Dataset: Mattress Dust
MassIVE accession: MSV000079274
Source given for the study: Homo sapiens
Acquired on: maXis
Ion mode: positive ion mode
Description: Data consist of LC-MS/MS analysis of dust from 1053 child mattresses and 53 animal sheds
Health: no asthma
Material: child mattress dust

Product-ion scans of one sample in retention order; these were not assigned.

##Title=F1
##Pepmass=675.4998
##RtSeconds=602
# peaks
555.4202 : 9
675.5003 : 1000

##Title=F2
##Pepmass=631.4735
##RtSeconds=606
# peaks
628.4197 : 53
631.4728 : 1000

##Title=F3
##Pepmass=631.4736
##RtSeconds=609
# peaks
333.1951 : 13
631.4747 : 1000

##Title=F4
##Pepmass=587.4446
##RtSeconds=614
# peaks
333.1849 : 28
377.2103 : 23
587.4451 : 1000

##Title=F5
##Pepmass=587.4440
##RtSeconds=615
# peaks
169.1975 : 30
177.1145 : 19
333.1813 : 14
377.2194 : 28
587.4481 : 1000

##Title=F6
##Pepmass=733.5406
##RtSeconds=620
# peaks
731.5230 : 191
733.5378 : 1000

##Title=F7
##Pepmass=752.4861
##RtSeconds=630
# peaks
133.0877 : 75
144.0781 : 51
166.0884 : 59
177.1163 : 119
188.1041 : 63
333.1843 : 55
752.4863 : 1000

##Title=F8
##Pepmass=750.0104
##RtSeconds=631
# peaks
133.0866 : 1000
144.0777 : 469
166.0905 : 281
177.1129 : 497
188.1073 : 381
221.1363 : 224
276.1557 : 220
377.2113 : 395
421.2382 : 335

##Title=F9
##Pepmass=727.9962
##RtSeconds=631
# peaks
133.0867 : 928
144.0785 : 1000
146.0931 : 155
155.0994 : 162
166.0916 : 681
177.1137 : 949
188.1044 : 470
221.1384 : 377
232.1260 : 222
265.1650 : 151
309.1890 : 161
333.1837 : 340
349.1805 : 157
377.2132 : 276
380.2882 : 155
421.2420 : 240
422.2535 : 155
469.3469 : 153
471.3262 : 197
483.3683 : 163
523.2786 : 167
655.3498 : 204

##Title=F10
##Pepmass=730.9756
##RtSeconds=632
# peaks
133.0862 : 92
144.0780 : 108
166.0898 : 80
177.1138 : 49
188.1047 : 84
210.1088 : 30
221.1417 : 34
232.1310 : 41
305.1593 : 26
314.2405 : 26
331.1742 : 28
333.1862 : 43
377.2143 : 31
421.2354 : 38
457.3110 : 30
730.9768 : 1000

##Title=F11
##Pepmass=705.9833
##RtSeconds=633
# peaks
133.0873 : 1000
134.0898 : 100
144.0774 : 782
155.1013 : 100
166.0912 : 394
177.1129 : 855
178.1177 : 107
188.1048 : 222
210.1144 : 300
221.1386 : 256
253.2901 : 132
265.1638 : 121
333.1888 : 266
341.3419 : 106
375.2015 : 115
377.2110 : 367
380.2913 : 98
385.3682 : 105
421.2418 : 159
455.3314 : 100
595.3418 : 110
599.4716 : 123

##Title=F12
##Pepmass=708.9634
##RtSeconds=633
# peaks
133.0871 : 78
144.0769 : 104
166.0904 : 65
177.1133 : 50
188.1019 : 27
210.1179 : 22
221.1374 : 29
333.1852 : 47
377.2157 : 42
378.2199 : 35
463.2533 : 24
465.2655 : 25
479.2488 : 25
706.4684 : 22
708.9620 : 1000

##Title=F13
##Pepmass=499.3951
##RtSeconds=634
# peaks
333.1867 : 37
499.3942 : 1000

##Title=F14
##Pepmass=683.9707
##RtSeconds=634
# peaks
102.0671 : 251
117.0941 : 204
122.0703 : 174
124.0818 : 242
133.0873 : 1000
134.0898 : 224
144.0772 : 777
146.0927 : 149
155.0986 : 218
166.0900 : 432
177.1130 : 958
188.1022 : 407
210.1148 : 292
221.1392 : 227
232.1282 : 303
287.1414 : 218
333.1881 : 275
377.2115 : 193
419.2231 : 226
421.2405 : 213
523.2542 : 155
683.9674 : 176

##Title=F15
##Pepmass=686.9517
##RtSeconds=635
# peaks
133.0872 : 55
144.0776 : 61
166.0873 : 74
177.1118 : 61
188.1021 : 23
210.1142 : 22
221.1376 : 19
254.1409 : 13
289.1618 : 19
333.1901 : 27
349.1839 : 16
375.2004 : 18
377.2144 : 22
378.2166 : 17
551.2969 : 13
655.3564 : 13
657.3566 : 15
683.3829 : 13
683.9674 : 15
684.4569 : 18
686.9510 : 1000

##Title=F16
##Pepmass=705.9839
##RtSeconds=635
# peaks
124.0880 : 599
133.0857 : 877
144.0783 : 1000
166.0903 : 464
177.1139 : 892
188.1027 : 814
221.1373 : 740
232.1297 : 434
333.1817 : 380
377.2094 : 539
419.2234 : 389
421.2424 : 587
515.3516 : 377
703.5003 : 425

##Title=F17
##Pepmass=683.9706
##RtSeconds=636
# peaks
89.0627 : 198
117.0925 : 208
124.0840 : 280
133.0866 : 1000
144.0780 : 768
166.0920 : 652
175.0977 : 262
177.1126 : 891
188.1038 : 410
221.1377 : 377
289.1631 : 228
309.1850 : 247
333.1874 : 267
377.2109 : 548
421.2410 : 330
441.3149 : 288
455.3335 : 228
472.3287 : 221
543.3864 : 218
557.4186 : 211
613.3330 : 359
657.3754 : 203

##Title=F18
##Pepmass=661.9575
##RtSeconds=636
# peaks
117.0916 : 224
122.0628 : 218
133.0871 : 973
134.0930 : 276
144.0768 : 891
166.0904 : 904
175.0956 : 144
177.1126 : 1000
188.1065 : 313
221.1392 : 373
232.1290 : 156
331.1760 : 155
333.1874 : 316
375.2027 : 165
377.2145 : 405
421.2412 : 321
427.3023 : 174
463.2561 : 219
499.3508 : 284
513.3651 : 176
613.3401 : 149
657.3666 : 207

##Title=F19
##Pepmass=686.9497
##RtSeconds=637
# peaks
133.0849 : 42
144.0769 : 69
166.0914 : 86
177.1136 : 82
188.1019 : 106
333.1950 : 53
377.2136 : 67
378.2148 : 32
686.9483 : 1000

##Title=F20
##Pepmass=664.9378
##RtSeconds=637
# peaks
117.0945 : 12
133.0866 : 53
144.0771 : 71
145.0800 : 11
166.0920 : 51
177.1133 : 53
188.1038 : 20
189.1065 : 11
210.1138 : 23
221.1404 : 21
232.1320 : 10
287.1471 : 22
289.1610 : 17
333.1895 : 20
377.2144 : 40
419.2298 : 11
421.2380 : 15
457.3061 : 14
485.3464 : 14
613.3343 : 23
657.3593 : 13
664.9360 : 1000

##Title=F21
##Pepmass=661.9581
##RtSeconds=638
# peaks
133.0872 : 1000
134.0896 : 123
144.0771 : 422
166.0912 : 344
177.1123 : 717
178.1167 : 150
188.1018 : 207
210.1188 : 111
221.1384 : 248
265.1656 : 147
289.1638 : 147
333.1879 : 204
375.2013 : 189
377.2180 : 166
378.2129 : 107
413.2871 : 145
421.2399 : 186
527.4047 : 139
613.3370 : 99
657.3646 : 161
659.4663 : 253
661.9511 : 114

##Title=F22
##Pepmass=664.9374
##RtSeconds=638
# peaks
133.0862 : 96
144.0771 : 84
166.0905 : 68
177.1109 : 89
188.1033 : 25
221.1396 : 52
254.1416 : 19
289.1629 : 24
333.1877 : 23
375.2087 : 20
377.2139 : 52
378.2171 : 24
419.2271 : 16
421.2430 : 23
463.2482 : 26
507.2724 : 21
515.3510 : 19
557.4467 : 19
613.3437 : 19
664.9384 : 1000

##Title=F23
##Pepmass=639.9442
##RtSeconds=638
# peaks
122.0642 : 173
124.0812 : 133
133.0866 : 1000
144.0781 : 625
166.0904 : 530
177.1136 : 589
178.1146 : 219
188.1030 : 262
210.1176 : 225
221.1405 : 263
222.1406 : 124
285.2766 : 233
289.1632 : 167
311.2938 : 151
333.1878 : 206
375.2001 : 115
377.2108 : 313
399.2698 : 126
421.2411 : 289
463.2496 : 131
481.2618 : 115
613.3440 : 160

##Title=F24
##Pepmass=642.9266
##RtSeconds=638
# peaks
133.0867 : 60
144.0772 : 71
155.1024 : 17
166.0915 : 43
177.1131 : 81
178.1148 : 27
188.1020 : 23
221.1362 : 26
285.2764 : 23
377.2140 : 35
378.2148 : 14
391.1968 : 15
419.2151 : 15
421.2378 : 36
457.3095 : 14
513.3796 : 16
523.2698 : 16
527.3787 : 23
569.3156 : 22
639.3447 : 20
642.9232 : 1000

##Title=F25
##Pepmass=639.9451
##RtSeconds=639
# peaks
117.0898 : 188
133.0875 : 1000
144.0771 : 473
155.0996 : 134
166.0906 : 592
177.1125 : 853
188.1010 : 518
210.1163 : 179
221.1377 : 384
232.1333 : 140
265.1650 : 163
285.2811 : 243
333.1878 : 349
334.1877 : 140
377.2107 : 433
419.2185 : 128
421.2373 : 217
422.2479 : 288
427.3004 : 182
469.3546 : 136
485.3376 : 157
569.3115 : 152

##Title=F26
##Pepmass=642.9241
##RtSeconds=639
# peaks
133.0872 : 53
144.0770 : 68
166.0900 : 62
175.0977 : 13
177.1122 : 46
178.1133 : 20
188.1044 : 20
210.1140 : 18
221.1411 : 13
232.1287 : 13
285.2757 : 12
289.1563 : 15
331.1675 : 15
333.1862 : 18
377.2126 : 19
485.3393 : 14
642.9240 : 1000

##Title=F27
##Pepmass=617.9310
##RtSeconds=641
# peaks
124.0823 : 120
133.0861 : 1000
144.0772 : 615
155.1011 : 147
166.0903 : 413
177.1120 : 771
188.1039 : 201
210.1172 : 165
221.1393 : 169
289.1609 : 122
305.1558 : 128
333.1865 : 319
375.1931 : 114
377.2124 : 435
378.2194 : 116
419.2241 : 134
421.2358 : 308
469.3418 : 135
471.3324 : 116
485.3474 : 126
613.3386 : 282
615.4406 : 641

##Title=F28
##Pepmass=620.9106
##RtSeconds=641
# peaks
133.0873 : 48
144.0773 : 66
166.0894 : 32
177.1125 : 38
178.1160 : 14
188.1037 : 20
221.1400 : 19
289.1644 : 13
333.1880 : 22
377.2131 : 26
378.2186 : 14
419.2284 : 12
421.2366 : 33
422.2410 : 18
441.3163 : 13
469.3517 : 13
471.3198 : 15
569.3036 : 21
613.3337 : 27
620.9103 : 1000

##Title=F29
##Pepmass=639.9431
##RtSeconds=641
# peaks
102.0681 : 180
133.0872 : 1000
144.0782 : 381
166.0900 : 899
177.1117 : 382
188.1013 : 167
221.1369 : 375
232.1253 : 202
377.2111 : 257
613.3379 : 171

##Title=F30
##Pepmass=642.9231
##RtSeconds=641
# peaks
133.0842 : 78
144.0754 : 83
166.0901 : 64
177.1136 : 83
285.2747 : 60
333.1840 : 55
377.2172 : 53
598.3918 : 78
642.9238 : 1000

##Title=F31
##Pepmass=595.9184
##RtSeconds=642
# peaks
102.0681 : 343
111.1179 : 207
117.0910 : 169
133.0875 : 1000
144.0769 : 620
155.0999 : 215
166.0904 : 418
169.1985 : 153
175.0950 : 217
177.1127 : 783
178.1142 : 152
188.1023 : 195
221.1377 : 375
271.2613 : 150
333.1885 : 432
377.2143 : 424
421.2361 : 433
479.2520 : 131
499.3530 : 209
507.2699 : 129
543.3850 : 130
569.3154 : 243

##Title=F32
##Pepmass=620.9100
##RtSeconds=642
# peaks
133.0862 : 56
144.0774 : 91
157.1193 : 18
166.0903 : 43
177.1101 : 44
188.1039 : 21
221.1381 : 25
333.1892 : 50
334.1934 : 24
347.1568 : 24
377.2153 : 26
421.2455 : 21
422.2436 : 21
485.3490 : 32
613.3285 : 26
617.4294 : 18
620.9100 : 1000

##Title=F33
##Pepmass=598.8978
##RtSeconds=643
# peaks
117.0958 : 20
133.0867 : 67
144.0767 : 92
166.0913 : 78
177.1123 : 50
188.1016 : 20
210.1172 : 17
221.1393 : 30
271.2574 : 18
329.3021 : 18
333.1868 : 43
377.2141 : 55
419.2337 : 38
420.2213 : 21
421.2349 : 37
422.2414 : 17
499.3500 : 18
569.3184 : 31
598.8977 : 1000

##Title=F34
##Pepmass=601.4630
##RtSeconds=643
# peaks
598.3935 : 397
598.8980 : 530
599.3987 : 318
599.9017 : 70
601.4626 : 1000

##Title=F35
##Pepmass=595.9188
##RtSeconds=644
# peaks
113.1304 : 135
131.0732 : 162
133.0875 : 1000
134.0895 : 223
144.0778 : 807
166.0902 : 431
169.1920 : 171
175.1367 : 160
177.1134 : 697
188.1056 : 375
210.1198 : 172
221.1395 : 171
271.2616 : 150
309.1848 : 148
329.3032 : 138
331.1726 : 132
333.1862 : 317
377.2129 : 356
421.2347 : 257
485.3403 : 166
501.3368 : 137

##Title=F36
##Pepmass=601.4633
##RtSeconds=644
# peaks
598.3954 : 184
598.8975 : 289
599.3998 : 145
599.8997 : 49
601.4635 : 1000

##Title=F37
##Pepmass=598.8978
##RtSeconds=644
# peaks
117.0901 : 47
125.1302 : 27
133.0869 : 74
144.0784 : 60
161.1193 : 30
177.1133 : 130
188.1058 : 22
221.1392 : 24
243.1262 : 37
272.2614 : 28
285.2805 : 26
329.3046 : 55
377.2120 : 37
419.2097 : 23
421.2356 : 35
597.2601 : 26
598.8965 : 1000

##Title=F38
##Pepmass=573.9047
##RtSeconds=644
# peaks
102.0677 : 261
117.0905 : 145
133.0877 : 782
144.0770 : 1000
166.0910 : 687
177.1125 : 711
188.1062 : 258
221.1386 : 205
265.1650 : 142
289.1664 : 149
333.1852 : 302
377.2144 : 355
421.2367 : 346
457.3093 : 138
471.3258 : 216
499.3608 : 149
513.3724 : 142
543.3931 : 132
569.3074 : 204
571.4137 : 594

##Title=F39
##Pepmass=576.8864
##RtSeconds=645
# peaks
133.0872 : 62
144.0785 : 52
166.0893 : 16
177.1123 : 55
188.1053 : 30
199.0896 : 14
221.1421 : 18
289.1591 : 19
333.1911 : 25
377.2104 : 42
419.2311 : 18
421.2402 : 23
470.3463 : 20
471.3267 : 16
513.3698 : 15
525.2902 : 15
569.3147 : 42
570.3027 : 22
576.8834 : 1000

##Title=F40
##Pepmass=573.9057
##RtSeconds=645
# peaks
102.0669 : 160
133.0873 : 1000
144.0766 : 913
146.0954 : 203
166.0893 : 458
177.1133 : 918
188.1046 : 355
221.1380 : 347
314.2498 : 192
331.1775 : 179
333.1858 : 346
375.2008 : 140
377.2163 : 360
378.2120 : 145
419.2257 : 208
421.2408 : 276
427.2949 : 186
499.3490 : 172
525.2849 : 243
557.3986 : 147
569.3124 : 320
571.4125 : 386

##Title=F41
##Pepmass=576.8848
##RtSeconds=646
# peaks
133.0875 : 57
134.0891 : 31
144.0765 : 51
166.0927 : 55
177.1125 : 61
188.1032 : 29
221.1334 : 26
333.1899 : 29
377.2119 : 39
421.2404 : 34
481.2719 : 22
569.3067 : 29
570.3093 : 29
576.8835 : 1000

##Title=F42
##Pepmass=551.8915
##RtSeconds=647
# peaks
102.0688 : 192
124.0833 : 139
133.0864 : 851
134.0898 : 140
144.0780 : 583
166.0920 : 352
167.0954 : 120
175.0952 : 120
177.1118 : 1000
188.1053 : 261
210.1129 : 119
217.1024 : 112
221.1378 : 228
232.1330 : 160
289.1602 : 140
333.1893 : 236
377.2131 : 369
378.2179 : 138
421.2395 : 274
465.2641 : 173
485.3433 : 117
525.2899 : 202

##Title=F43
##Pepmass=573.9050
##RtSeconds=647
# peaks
133.0863 : 1000
144.0760 : 623
177.1118 : 701
188.0995 : 307
221.1399 : 313
421.2373 : 273
569.3083 : 345
571.4105 : 500

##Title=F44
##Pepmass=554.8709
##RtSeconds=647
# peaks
133.0857 : 63
144.0783 : 80
166.0887 : 68
177.1126 : 54
188.0999 : 30
221.1379 : 24
333.1875 : 52
377.2137 : 43
378.2156 : 47
421.2408 : 28
525.2771 : 48
527.4026 : 25
554.8708 : 1000

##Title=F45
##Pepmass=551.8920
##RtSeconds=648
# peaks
117.0903 : 176
133.0871 : 1000
134.0908 : 192
144.0771 : 697
166.0907 : 336
177.1119 : 706
188.1010 : 389
221.1382 : 353
289.1616 : 170
333.1902 : 571
377.2149 : 697
421.2391 : 176
441.3190 : 259
465.2531 : 164
499.3571 : 176
513.4080 : 170
525.2839 : 471

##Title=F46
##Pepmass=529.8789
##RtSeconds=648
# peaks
133.0872 : 1000
144.0771 : 297
155.0977 : 202
166.0902 : 451
177.1119 : 570
188.1033 : 212
221.1393 : 143
289.1623 : 250
331.1703 : 122
333.1845 : 204
377.2141 : 295
421.2374 : 228
422.2449 : 142
437.2353 : 162
457.3084 : 147
463.2512 : 147
464.2624 : 144
481.2678 : 151
486.3548 : 133
525.2890 : 244
526.2897 : 153
527.3897 : 206

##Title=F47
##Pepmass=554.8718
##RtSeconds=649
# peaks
102.0723 : 93
133.0883 : 90
144.0725 : 80
166.0964 : 81
177.1132 : 147
377.2186 : 86
421.2400 : 92
554.8705 : 1000

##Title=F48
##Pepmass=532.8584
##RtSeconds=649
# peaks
133.0868 : 60
134.0916 : 18
144.0774 : 82
166.0905 : 42
177.1131 : 49
188.1065 : 30
199.0971 : 20
221.1432 : 28
333.1902 : 45
377.2122 : 22
463.2466 : 20
471.3248 : 30
481.2585 : 21
499.3515 : 28
513.3776 : 28
525.2858 : 52
526.2966 : 33
530.4160 : 24
532.8579 : 1000

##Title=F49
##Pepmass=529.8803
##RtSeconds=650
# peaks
133.0868 : 850
144.0781 : 471
166.0890 : 631
177.1120 : 1000
178.1224 : 171
188.1043 : 164
221.1395 : 476
265.1620 : 221
289.1630 : 260
333.1890 : 503
334.1992 : 205
347.1646 : 145
375.1948 : 252
377.2126 : 302
419.2277 : 162
421.2400 : 256
481.2607 : 319
485.3451 : 158
499.3535 : 301
507.2842 : 196
525.2856 : 475
526.2964 : 187

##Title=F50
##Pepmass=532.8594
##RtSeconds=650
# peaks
133.0873 : 62
144.0774 : 96
166.0896 : 40
177.1127 : 99
188.1033 : 74
221.1410 : 48
333.1885 : 36
347.1739 : 34
377.2129 : 53
421.2401 : 30
441.3211 : 28
457.3102 : 29
481.2577 : 39
525.2875 : 50
526.2874 : 26
532.8581 : 1000

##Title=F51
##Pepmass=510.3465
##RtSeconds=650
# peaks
133.0884 : 59
144.0775 : 32
166.0930 : 41
177.1135 : 19
188.1025 : 18
221.1394 : 32
333.1859 : 19
334.1900 : 18
375.1987 : 30
377.2150 : 30
419.2200 : 22
421.2338 : 21
437.2380 : 29
481.2556 : 40
485.3479 : 20
510.3442 : 1000

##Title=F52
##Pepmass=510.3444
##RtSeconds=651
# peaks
133.0862 : 59
144.0774 : 61
166.0888 : 19
177.1112 : 45
188.1038 : 16
217.1082 : 16
221.1376 : 14
289.1647 : 27
333.1873 : 44
334.1923 : 15
375.1988 : 17
377.2156 : 38
385.2458 : 11
419.2192 : 14
421.2434 : 14
437.2358 : 16
469.3489 : 16
481.2585 : 31
482.2646 : 12
485.3416 : 12
510.3435 : 1000

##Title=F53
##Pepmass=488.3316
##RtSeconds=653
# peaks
133.0867 : 97
177.1125 : 69
481.2631 : 111
485.3682 : 54
488.3313 : 1000

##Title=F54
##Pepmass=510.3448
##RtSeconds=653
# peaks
133.0862 : 99
144.0767 : 59
177.1141 : 49
377.2192 : 52
421.2396 : 58
481.2572 : 60
510.3420 : 1000

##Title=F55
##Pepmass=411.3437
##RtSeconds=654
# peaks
396.4125 : 55
411.3419 : 1000

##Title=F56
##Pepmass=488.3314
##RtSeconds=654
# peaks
133.0859 : 64
166.0899 : 48
177.1119 : 48
199.0948 : 57
481.2518 : 75
485.3524 : 47
488.3306 : 1000

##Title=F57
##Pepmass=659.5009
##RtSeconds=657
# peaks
157.1228 : 31
659.5046 : 1000

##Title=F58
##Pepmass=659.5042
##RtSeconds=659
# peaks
659.5048 : 1000

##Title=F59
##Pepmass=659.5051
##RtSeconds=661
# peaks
659.5056 : 1000

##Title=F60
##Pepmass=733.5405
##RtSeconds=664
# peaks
733.5418 : 1000
